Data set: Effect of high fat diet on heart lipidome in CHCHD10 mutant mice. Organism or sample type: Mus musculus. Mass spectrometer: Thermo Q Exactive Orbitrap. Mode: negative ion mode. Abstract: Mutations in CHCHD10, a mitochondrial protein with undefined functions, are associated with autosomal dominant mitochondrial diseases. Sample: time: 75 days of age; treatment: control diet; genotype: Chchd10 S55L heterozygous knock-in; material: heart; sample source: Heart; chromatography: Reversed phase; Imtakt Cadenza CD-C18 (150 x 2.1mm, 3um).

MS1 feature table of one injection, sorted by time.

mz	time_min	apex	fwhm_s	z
489.2767	6.49	1.0e5	7	1
653.2497	6.49	9.9e4	7	-
630.2607	6.49	9.9e4	8	-
610.2023	6.49	8.5e4	6	-
698.2472	6.49	7.6e4	5	-
271.0457	6.49	5.8e4	20	-
1129.6400	6.49	5.8e4	5	-
1024.5939	6.49	5.7e4	6	-
1077.6264	6.49	5.4e4	5	-
654.2769	6.49	4.8e4	8	-
655.2937	6.49	4.7e4	7	-
613.2819	6.49	4.5e4	6	-
632.2856	6.49	4.4e4	8	-
1367.9781	6.49	4.3e4	11	-
964.6384	6.51	5.5e5	8	1
447.0919	6.51	3.8e5	7	1
986.6208	6.51	3.1e5	8	1
231.9315	6.51	2.5e5	38	-
552.3187	6.51	1.3e5	11	-
586.2890	6.51	9.7e4	9	-
288.2919	6.51	8.9e4	7	-
483.3249	6.51	8.7e4	8	-
611.2840	6.51	8.0e4	9	-
1091.6437	6.51	5.9e4	7	-
673.2832	6.51	5.8e4	8	-
569.2972	6.53	2.7e5	9	-
614.2683	6.53	2.1e5	8	1
592.3619	6.53	1.8e5	9	1
439.2730	6.53	9.6e4	7	-
631.2635	6.53	7.7e4	7	-
1054.6085	6.53	7.1e4	7	-
576.2701	6.53	6.4e4	12	-
606.2997	6.53	6.1e4	8	-
548.3335	6.53	5.4e4	11	-
563.2718	6.55	2.7e5	9	1
957.5942	6.55	1.1e5	6	1
536.2523	6.55	8.4e4	9	-
562.2545	6.55	7.7e4	11	-
506.2887	6.55	5.9e4	8	-
757.2858	6.55	4.4e4	11	-
1107.6472	6.57	2.4e5	7	1
1085.6648	6.57	1.5e5	6	1
608.2518	6.57	1.2e5	8	1
751.2695	6.57	1.1e5	14	-
1078.6170	6.57	7.2e4	4	-
701.2467	6.57	6.9e4	7	-
819.2558	6.57	6.0e4	7	-
254.0151	6.57	4.2e4	18	-
684.2988	6.59	3.2e5	8	1
683.2826	6.59	1.7e5	14	-
1199.6468	6.59	1.5e5	6	-
729.2783	6.59	1.4e5	8	1
1100.6030	6.59	1.1e5	7	-
1221.6293	6.59	1.0e5	6	1
592.3242	6.59	9.7e4	8	1
700.2724	6.59	6.4e4	6	-
682.2560	6.59	5.9e4	16	-
767.2342	6.59	5.8e4	12	-
735.2955	6.61	3.2e5	8	1
657.2790	6.61	1.4e5	8	1
797.2654	6.61	1.1e5	5	-
699.2442	6.61	1.1e5	8	-
698.2386	6.61	9.9e4	8	-
752.2850	6.61	8.8e4	8	-
697.3563	6.61	8.2e4	12	1
694.2437	6.61	5.8e4	8	-
766.2334	6.61	4.9e4	15	-
803.2826	6.63	8.6e4	9	1
248.9216	6.63	6.4e4	21	-
725.2657	6.63	5.9e4	7	-
769.2333	6.63	4.4e4	6	-
719.2782	6.65	9.1e4	9	-
511.3042	6.65	5.1e4	7	-
595.3191	6.67	5.4e5	9	1
459.2943	6.67	2.4e5	34	1
671.2677	6.67	1.2e5	7	1
681.2968	6.69	2.0e5	8	1
663.3075	6.69	5.4e4	10	1
390.2686	6.73	4.9e5	8	1
526.3517	6.75	4.5e5	8	1
550.3517	6.75	8.6e4	10	1
706.3146	6.75	6.4e4	11	1
594.3399	6.75	5.2e4	8	1
689.3237	6.77	1.2e5	10	1
504.3100	6.77	6.1e4	12	1
571.3372	6.77	4.9e4	7	1
580.3625	6.87	5.6e4	10	1
918.9904	6.87	4.4e4	7	-
511.3043	6.89	4.8e5	8	1
552.3677	6.89	2.2e5	8	1
521.2616	6.89	1.8e5	8	1
589.2501	6.89	5.2e4	10	1
534.2616	6.89	4.7e4	8	1
556.2424	6.89	4.6e4	8	1
504.2713	6.91	4.4e5	8	1
572.2588	6.91	1.5e5	8	1
694.4307	6.91	8.6e4	10	1
494.2423	6.91	7.0e4	8	1
640.2465	6.91	6.9e4	8	1
566.2417	6.91	5.8e4	8	1
520.2449	6.91	5.6e4	8	-
634.2294	6.91	4.5e4	10	1
579.2924	6.91	4.5e4	7	1
647.3509	6.99	1.7e5	11	1
283.2645	6.99	9.1e4	9	1
472.3647	6.99	5.9e4	9	1
466.2941	7.03	3.4e5	8	1
530.2868	7.05	2.5e5	8	1
438.2999	7.05	1.9e5	8	1
547.2778	7.05	1.1e5	8	1
598.2747	7.05	9.7e4	8	1
546.2612	7.05	4.3e4	7	-
309.2802	7.07	8.0e4	8	1
498.3807	7.07	5.7e4	8	1
271.2282	7.13	9.1e4	10	1
558.3340	7.15	8.6e4	10	1
508.3411	7.15	6.3e4	11	-
653.3422	7.15	4.8e4	10	1
636.3504	7.17	2.7e5	10	1
585.3526	7.17	1.5e5	10	1
704.3379	7.17	9.9e4	10	1
550.3175	7.19	1.5e5	7	1
464.3157	7.19	1.3e5	9	1
523.2983	7.21	6.6e4	7	-
594.3788	7.23	6.0e4	10	1
626.3490	7.32	7.6e4	10	1
299.9191	7.40	4.4e4	6	-
231.9315	7.42	2.5e5	19	-
576.3321	7.42	2.4e5	8	1
688.3204	7.42	2.0e5	14	-
721.3281	7.42	1.9e5	16	-
549.3133	7.42	1.5e5	9	-
834.2950	7.42	1.4e5	6	-
717.2940	7.42	1.1e5	13	-
298.2465	7.42	1.0e5	7	-
594.3416	7.42	7.6e4	6	-
655.3951	7.42	5.6e4	13	-
670.3292	7.42	5.5e4	5	-
437.2673	7.42	5.5e4	10	-
297.2433	7.44	2.9e5	9	-
782.2792	7.44	1.1e5	13	-
736.2759	7.44	1.0e5	13	-
781.2730	7.44	1.0e5	14	-
784.2806	7.44	4.2e4	13	-
698.3198	7.45	5.0e5	12	1
1227.6996	7.45	4.1e5	9	1
1176.7008	7.45	3.4e5	9	1
713.2838	7.45	2.6e5	10	-
766.3074	7.45	2.6e5	14	-
1149.6839	7.45	1.9e5	9	1
1175.6866	7.45	1.9e5	8	-
709.4410	7.45	1.5e5	9	-
1295.6860	7.45	1.4e5	9	-
283.2638	7.45	1.3e5	6	-
620.3338	7.47	5.9e5	13	1
1108.7150	7.47	5.7e5	9	1
652.3231	7.47	5.0e5	10	-
653.3410	7.47	5.0e5	14	1
1081.6964	7.47	3.6e5	8	1
716.2915	7.47	2.6e5	12	-
714.2923	7.47	2.6e5	10	-
1221.6809	7.47	2.0e5	7	1
1143.6942	7.47	1.9e5	7	1
1244.6854	7.47	1.9e5	10	1
612.3879	7.47	1.7e5	7	1
682.3419	7.47	1.6e5	12	-
718.2899	7.47	1.3e5	10	1
568.0055	7.47	1.1e5	7	-
513.3365	7.47	1.1e5	7	-
1190.6424	7.47	1.1e5	8	1
668.2866	7.47	1.0e5	10	-
1289.6682	7.47	9.1e4	8	1
727.3372	7.47	8.6e4	7	-
1258.6281	7.47	4.7e4	8	-
626.3201	7.49	3.8e5	14	1
271.2278	7.49	1.4e5	10	-
1243.6726	7.49	1.2e5	9	-
1003.6730	7.49	1.1e5	7	1
1312.6726	7.49	8.9e4	10	1
1259.6320	7.49	8.0e4	5	-
669.3145	7.49	7.7e4	14	-
1211.6839	7.49	7.4e4	12	-
642.2955	7.49	7.3e4	12	-
1217.6698	7.49	7.0e4	9	-
611.3679	7.49	7.0e4	12	-
1193.6894	7.49	6.8e4	7	-
834.5319	7.49	4.3e4	10	-
720.3103	7.51	2.7e5	14	-
738.2742	7.51	1.2e5	7	1
767.3113	7.51	1.2e5	8	-
755.2959	7.51	1.1e5	12	1
1151.6833	7.51	9.2e4	10	-
706.3431	7.51	9.0e4	14	-
643.3111	7.51	8.7e4	16	-
777.2766	7.51	7.3e4	12	-
709.2903	7.51	6.8e4	12	-
849.2596	7.51	6.6e4	7	-
750.3290	7.51	6.3e4	10	-
1233.6546	7.51	6.2e4	6	-
650.9510	7.51	6.0e4	8	-
